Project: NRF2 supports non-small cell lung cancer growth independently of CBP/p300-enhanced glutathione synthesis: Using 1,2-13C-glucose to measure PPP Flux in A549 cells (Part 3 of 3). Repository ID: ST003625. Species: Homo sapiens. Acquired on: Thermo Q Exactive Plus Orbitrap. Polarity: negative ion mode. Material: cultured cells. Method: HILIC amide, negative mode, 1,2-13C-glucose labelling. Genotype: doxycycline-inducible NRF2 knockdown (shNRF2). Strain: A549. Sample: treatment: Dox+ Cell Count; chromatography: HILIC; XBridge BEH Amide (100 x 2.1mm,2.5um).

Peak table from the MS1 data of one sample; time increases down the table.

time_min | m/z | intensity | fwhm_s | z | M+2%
3.78 | 89.023 | 9.1e6 | 3 | - | -
3.79 | 134.046 | 5.4e6 | 3 | 1 | -
3.79 | 127.000 | 1.5e7 | 8 | - | -
3.81 | 128.034 | 1.6e7 | 2 | 1 | 4
3.82 | 142.974 | 3.6e7 | 5 | - | -
3.82 | 141.016 | 2.2e7 | 5 | 1 | 1
3.83 | 183.078 | 1.1e8 | 2 | 1 | 1
3.83 | 181.071 | 4.0e7 | 2 | 1 | 2
3.83 | 60.016 | 7.8e6 | 4 | - | -
3.83 | 300.157 | 5.4e6 | 1 | 1 | -
3.84 | 79.956 | 9.9e6 | 1 | - | -
3.84 | 308.093 | 1.1e7 | 2 | 1 | 4
3.85 | 271.004 | 5.4e6 | 2 | - | -
3.85 | 124.006 | 1.0e9 | 2 | 1 | 4
3.85 | 125.010 | 2.1e7 | 2 | - | -
3.85 | 249.022 | 1.9e7 | 2 | 1 | 9
3.85 | 79.956 | 1.6e7 | 1 | - | -
3.85 | 125.006 | 7.5e6 | 2 | - | -
3.86 | 286.978 | 7.5e7 | 2 | 1 | 12
3.86 | 306.078 | 8.1e6 | 1 | - | -
3.86 | 116.071 | 7.0e7 | 3 | 1 | 1
3.86 | 180.066 | 1.7e7 | 3 | - | -
3.86 | 298.142 | 1.6e7 | 1 | 1 | -
3.86 | 89.023 | 1.1e7 | 3 | - | -
3.87 | 181.062 | 1.6e7 | 2 | 1 | -
3.87 | 207.968 | 1.1e7 | 3 | 1 | 8
3.87 | 279.042 | 6.6e6 | 1 | 1 | 9
3.87 | 115.030 | 6.4e6 | 2 | - | -
3.87 | 221.984 | 2.4e7 | 2 | 1 | 7
3.88 | 214.048 | 8.2e6 | 3 | 1 | 8
3.90 | 60.016 | 8.0e6 | 1 | - | -
3.91 | 128.958 | 1.8e7 | 4 | 1 | 1
3.91 | 338.929 | 1.7e7 | 8 | 1 | 24
3.91 | 240.952 | 6.7e6 | 8 | 1 | 15
3.92 | 156.990 | 2.6e8 | 9 | - | -
3.92 | 142.974 | 1.0e8 | 9 | - | -
3.92 | 352.945 | 3.0e7 | 8 | 1 | 21
3.92 | 158.988 | 1.9e7 | 9 | - | -
3.92 | 450.922 | 1.7e7 | 7 | 1 | 29
3.92 | 254.968 | 1.4e7 | 8 | 1 | 15
3.92 | 436.906 | 1.2e7 | 7 | 1 | 29
3.92 | 144.972 | 7.3e6 | 7 | 1 | -
3.92 | 548.899 | 6.3e6 | 7 | 1 | 33
3.92 | 114.055 | 3.2e7 | 4 | 1 | 1
3.92 | 212.033 | 1.0e7 | 3 | 1 | 7
3.93 | 89.023 | 6.4e6 | 3 | - | -
3.94 | 157.993 | 1.2e7 | 6 | - | -
3.95 | 89.023 | 6.8e6 | 2 | - | -
3.98 | 157.993 | 1.1e7 | 3 | - | -
4.01 | 60.016 | 1.1e7 | 7 | - | -
4.04 | 60.016 | 1.1e7 | 1 | - | -
4.06 | 127.000 | 1.9e7 | 5 | - | -
4.06 | 60.016 | 9.8e6 | 1 | - | -
4.09 | 248.973 | 2.6e7 | 8 | - | -
4.09 | 89.023 | 5.3e6 | 5 | - | -
4.09 | 135.029 | 1.0e8 | 4 | 1 | 2
4.12 | 136.032 | 6.1e6 | 3 | - | -
4.16 | 156.990 | 1.8e8 | 3 | 1 | 7
4.16 | 142.974 | 4.7e7 | 4 | 1 | 7
4.16 | 352.945 | 1.3e7 | 3 | 1 | 20
4.16 | 450.922 | 6.4e6 | 2 | 1 | 27
4.16 | 254.968 | 6.4e6 | 3 | 1 | 15
4.16 | 338.929 | 5.6e6 | 3 | 1 | 20
4.16 | 128.958 | 5.5e6 | 4 | 1 | -
4.16 | 336.971 | 5.2e6 | 4 | 1 | -
4.17 | 60.016 | 1.1e7 | 24 | 1 | -
4.20 | 142.019 | 1.1e7 | 1 | - | -
4.20 | 108.011 | 2.7e7 | 2 | 1 | 4
4.20 | 112.984 | 9.7e6 | 1 | 1 | -
4.20 | 320.997 | 5.5e6 | 2 | 1 | 7
4.21 | 175.999 | 6.3e6 | 2 | 1 | 5
4.21 | 239.014 | 5.6e6 | 2 | - | -
4.21 | 403.000 | 5.3e6 | 2 | 1 | 8
4.21 | 190.015 | 3.9e7 | 2 | 1 | 4
4.21 | 354.022 | 1.3e7 | 2 | 1 | 4
4.21 | 436.025 | 1.1e7 | 2 | 1 | 4
4.21 | 272.019 | 8.1e6 | 2 | - | -
4.21 | 518.028 | 7.0e6 | 2 | 1 | -
4.21 | 135.029 | 6.2e6 | 2 | - | -
4.22 | 127.000 | 1.4e8 | 15 | 1 | 1
4.22 | 112.984 | 1.0e7 | 3 | 1 | -
4.22 | 276.992 | 6.5e6 | 13 | - | -
4.22 | 209.004 | 1.9e7 | 27 | - | -
4.22 | 358.995 | 7.2e6 | 15 | 1 | -
4.23 | 291.008 | 5.2e7 | 22 | - | -
4.23 | 88.039 | 1.2e7 | 1 | - | -
4.23 | 440.998 | 5.8e6 | 14 | - | -
4.24 | 88.039 | 4.4e7 | 1 | 1 | 8
4.24 | 170.043 | 7.1e7 | 3 | 1 | 6
4.24 | 416.053 | 2.7e7 | 3 | 1 | 10
4.24 | 498.056 | 1.7e7 | 2 | 1 | 10
4.24 | 580.059 | 1.2e7 | 2 | 1 | 11
4.24 | 662.062 | 6.6e6 | 2 | 1 | 11
4.24 | 141.022 | 6.3e6 | 28 | - | -
4.25 | 334.050 | 2.4e7 | 3 | 1 | 8
4.25 | 252.046 | 1.2e7 | 2 | 1 | 7
4.25 | 130.050 | 1.1e7 | 4 | 1 | -
4.25 | 212.054 | 1.1e7 | 4 | 1 | -
4.25 | 156.027 | 8.7e6 | 2 | - | -
4.25 | 199.069 | 6.6e6 | 2 | - | -
4.25 | 402.037 | 5.7e6 | 2 | 1 | -
4.26 | 141.070 | 5.7e6 | 6 | - | -
4.27 | 212.065 | 1.5e7 | 2 | 1 | -
4.28 | 112.984 | 6.0e6 | 22 | - | -
4.29 | 140.961 | 6.2e6 | 3 | - | -
4.30 | 305.023 | 2.6e8 | 27 | - | -
4.30 | 387.026 | 2.5e8 | 21 | 1 | -
4.30 | 469.029 | 1.6e8 | 21 | 1 | 3
4.30 | 223.020 | 1.2e8 | 27 | - | -
4.30 | 551.032 | 1.0e8 | 20 | 1 | -
4.30 | 373.011 | 5.7e7 | 21 | - | -
4.30 | 633.036 | 5.5e7 | 20 | 1 | 5
4.30 | 455.014 | 3.9e7 | 21 | 1 | 4
4.30 | 537.017 | 2.8e7 | 17 | 1 | 4
4.30 | 715.039 | 2.6e7 | 20 | - | -
4.30 | 619.020 | 1.5e7 | 19 | 1 | 5
4.30 | 701.023 | 7.9e6 | 17 | 1 | -
4.30 | 141.010 | 5.7e6 | 7 | - | -
4.30 | 61.227 | 5.5e6 | 7 | - | -
4.31 | 389.031 | 6.7e6 | 21 | - | -
4.31 | 374.014 | 6.4e6 | 21 | - | -
4.32 | 716.042 | 5.6e6 | 20 | - | -
4.33 | 118.050 | 1.2e7 | 1 | 1 | -
4.33 | 200.053 | 2.9e7 | 3 | 1 | -
4.33 | 141.010 | 5.8e6 | 3 | - | -
4.34 | 140.962 | 6.3e6 | 4 | 1 | -
4.34 | 364.060 | 5.5e6 | 3 | 1 | -
4.34 | 446.063 | 5.3e6 | 3 | 1 | -
4.35 | 224.023 | 8.3e6 | 27 | 1 | -
4.35 | 141.010 | 5.6e6 | 5 | - | -
4.35 | 797.042 | 5.3e6 | 17 | - | -
4.36 | 306.026 | 2.4e7 | 27 | - | -
4.38 | 141.070 | 6.1e6 | 6 | - | -
4.38 | 170.043 | 1.5e7 | 3 | 1 | -
4.38 | 74.023 | 8.6e6 | 1 | - | -
4.38 | 416.053 | 6.7e6 | 2 | 1 | -
4.38 | 334.050 | 5.6e6 | 2 | - | -
4.39 | 156.027 | 2.6e7 | 2 | 1 | -
4.39 | 402.037 | 1.5e7 | 3 | 1 | -
4.39 | 320.034 | 1.2e7 | 2 | 1 | -
4.39 | 648.047 | 5.6e6 | 2 | 1 | -
4.39 | 484.040 | 1.1e7 | 3 | 1 | -
4.39 | 566.043 | 9.2e6 | 2 | 1 | -
4.40 | 141.010 | 6.0e6 | 6 | - | -
4.43 | 141.016 | 8.6e8 | 28 | 1 | -
4.46 | 216.098 | 2.0e7 | 2 | 1 | -
4.46 | 227.065 | 4.8e7 | 2 | 1 | 1
4.46 | 145.061 | 4.0e7 | 2 | 1 | -
4.46 | 309.068 | 1.2e7 | 3 | 1 | -
4.46 | 298.102 | 1.0e7 | 2 | 1 | -
4.46 | 473.074 | 9.6e6 | 2 | 1 | -
4.46 | 555.077 | 6.0e6 | 3 | 1 | -
4.47 | 391.071 | 1.3e7 | 2 | 1 | 3
4.47 | 60.016 | 9.4e6 | 1 | - | -
4.47 | 174.040 | 8.6e6 | 2 | 1 | 19
4.48 | 141.010 | 5.8e6 | 4 | - | -
4.48 | 141.020 | 5.5e6 | 10 | - | -
4.48 | 127.000 | 9.8e7 | 8 | - | -
4.48 | 141.070 | 6.0e6 | 5 | - | -
4.50 | 104.034 | 1.8e7 | 1 | - | -
4.51 | 186.038 | 3.2e7 | 3 | 1 | 4
4.51 | 268.041 | 5.5e6 | 3 | 1 | -
4.52 | 377.055 | 8.4e6 | 3 | 1 | -
4.52 | 295.052 | 7.9e6 | 3 | - | -
4.52 | 459.059 | 7.2e6 | 3 | 1 | -
4.52 | 213.049 | 3.1e7 | 3 | 1 | 1
4.52 | 131.045 | 2.7e7 | 3 | 1 | -
4.52 | 141.010 | 5.7e6 | 6 | - | -
4.53 | 140.961 | 5.8e6 | 3 | - | -
4.53 | 541.062 | 5.3e6 | 3 | 1 | -
4.54 | 141.010 | 6.6e6 | 7 | - | -
4.55 | 140.963 | 5.7e6 | 3 | - | -
4.56 | 432.044 | 1.4e7 | 3 | 1 | 16
4.56 | 147.048 | 1.1e7 | 1 | - | -
4.56 | 514.047 | 9.5e6 | 3 | 1 | 15
4.56 | 306.077 | 3.2e7 | 2 | 1 | 13
4.56 | 328.058 | 2.5e7 | 2 | 1 | 16
4.56 | 410.062 | 2.0e7 | 2 | 1 | 16
4.56 | 350.040 | 1.3e7 | 2 | 1 | 13
4.57 | 128.034 | 6.1e6 | 2 | 1 | 23
4.57 | 102.055 | 5.7e6 | 1 | - | -
4.57 | 146.045 | 9.5e7 | 2 | - | -
4.57 | 250.031 | 3.8e7 | 2 | 1 | 21
4.57 | 168.027 | 3.4e7 | 2 | 1 | 24
4.57 | 332.034 | 2.5e7 | 2 | 1 | 26
4.57 | 148.052 | 2.4e7 | 2 | 1 | 9
4.57 | 228.049 | 1.7e7 | 2 | 1 | 21
4.57 | 236.015 | 5.2e6 | 2 | - | -
4.58 | 414.037 | 1.7e7 | 3 | 1 | 28
4.58 | 141.070 | 5.3e6 | 5 | - | -
4.58 | 496.040 | 1.3e7 | 3 | 1 | 25
4.58 | 578.043 | 9.1e6 | 3 | 1 | 29
4.61 | 179.055 | 1.1e8 | 3 | 1 | 2
4.61 | 239.077 | 8.0e7 | 3 | 1 | 3
4.61 | 225.061 | 9.3e6 | 3 | 1 | -
4.61 | 141.010 | 6.4e6 | 4 | - | -
4.62 | 127.000 | 8.7e7 | 5 | - | -
4.62 | 140.961 | 6.1e6 | 3 | 1 | -
4.62 | 619.020 | 8.0e6 | 4 | 1 | 7
4.62 | 715.039 | 1.5e7 | 4 | - | -
